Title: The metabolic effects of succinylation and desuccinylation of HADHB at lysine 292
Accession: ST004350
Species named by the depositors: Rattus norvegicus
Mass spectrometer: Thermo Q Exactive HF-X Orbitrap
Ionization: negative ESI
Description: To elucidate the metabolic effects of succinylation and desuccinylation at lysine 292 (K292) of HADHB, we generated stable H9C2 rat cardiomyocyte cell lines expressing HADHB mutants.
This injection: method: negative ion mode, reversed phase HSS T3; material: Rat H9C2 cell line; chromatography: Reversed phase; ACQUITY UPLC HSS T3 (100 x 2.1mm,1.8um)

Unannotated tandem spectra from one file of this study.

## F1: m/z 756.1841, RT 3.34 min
ms2 <- data.frame(moz = c(60.0696, 78.9575, 96.9681, 115.8567, 128.0346, 145.0984, 152.1348, 158.9251, 301.0107, 477.7165),
  I = c(116, 999, 249, 126, 382, 200, 119, 192, 399, 128))

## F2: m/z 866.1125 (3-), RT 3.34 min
ms2 <- data.frame(moz = c(184.0718, 208.1075, 226.1184, 301.0275, 339.0774, 408.0125, 475.0710, 793.3837, 793.8878, 851.3926),
  I = c(541, 438, 409, 999, 452, 996, 563, 662, 415, 487))

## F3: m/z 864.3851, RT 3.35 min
ms2 <- data.frame(moz = c(78.9577, 96.0076, 96.9691, 134.0474, 184.0718, 301.0051, 301.0387, 339.7218, 482.1978, 578.3373),
  I = c(999, 334, 522, 672, 418, 383, 411, 344, 305, 333))

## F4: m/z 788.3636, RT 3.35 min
ms2 <- data.frame(moz = c(78.9579, 96.9681, 128.0331, 301.0163, 339.0774, 343.0192, 356.4407, 597.8233),
  I = c(999, 552, 220, 497, 176, 203, 182, 216))

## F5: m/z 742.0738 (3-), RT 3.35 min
ms2 <- data.frame(moz = c(158.9251, 272.9582, 301.0331, 314.2183, 346.0537, 356.2388, 395.1002, 408.0128, 475.0710, 525.2975),
  I = c(768, 406, 437, 385, 866, 916, 648, 999, 580, 386))

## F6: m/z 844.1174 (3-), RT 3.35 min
ms2 <- data.frame(moz = c(268.3881, 272.9582, 300.9995, 301.0331, 314.1466, 408.0125, 429.9997, 448.0061, 475.0710, 789.4163),
  I = c(375, 445, 608, 711, 503, 999, 497, 597, 678, 393))

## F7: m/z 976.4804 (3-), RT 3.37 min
ms2 <- data.frame(moz = c(301.0051, 301.0387, 304.9968, 433.0696, 1145.3967, 1759.8652, 2004.8771, 2143.2979),
  I = c(999, 706, 628, 505, 553, 726, 571, 612))

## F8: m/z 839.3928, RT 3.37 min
ms2 <- data.frame(moz = c(78.9585, 87.9933, 96.9681, 128.0346, 130.0871, 145.0984, 301.0107, 372.3104, 472.0178, 796.4876),
  I = c(999, 380, 828, 798, 427, 484, 657, 459, 392, 434))

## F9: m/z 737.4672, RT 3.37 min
ms2 <- data.frame(moz = c(78.9577, 96.9691, 113.0350, 113.0711, 127.0496, 128.0346, 130.0871, 196.1445, 301.0107, 531.9649),
  I = c(982, 699, 303, 486, 367, 583, 817, 387, 999, 309))

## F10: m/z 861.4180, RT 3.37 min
ms2 <- data.frame(moz = c(78.9577, 82.0111, 96.0076, 96.9681, 128.0331, 161.1924, 301.0107, 304.0270, 311.6983, 723.2228),
  I = c(424, 394, 440, 579, 716, 452, 999, 334, 334, 320))

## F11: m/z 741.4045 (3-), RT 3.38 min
ms2 <- data.frame(moz = c(158.9251, 272.9582, 301.0219, 346.0537, 356.2386, 395.1002, 408.0125, 470.2831, 475.0710, 605.3152),
  I = c(878, 549, 605, 705, 999, 439, 826, 448, 439, 422))

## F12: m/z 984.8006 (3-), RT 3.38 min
ms2 <- data.frame(moz = c(249.3984, 301.0275, 575.7777, 966.4489, 1059.0912),
  I = c(292, 999, 350, 306, 359))
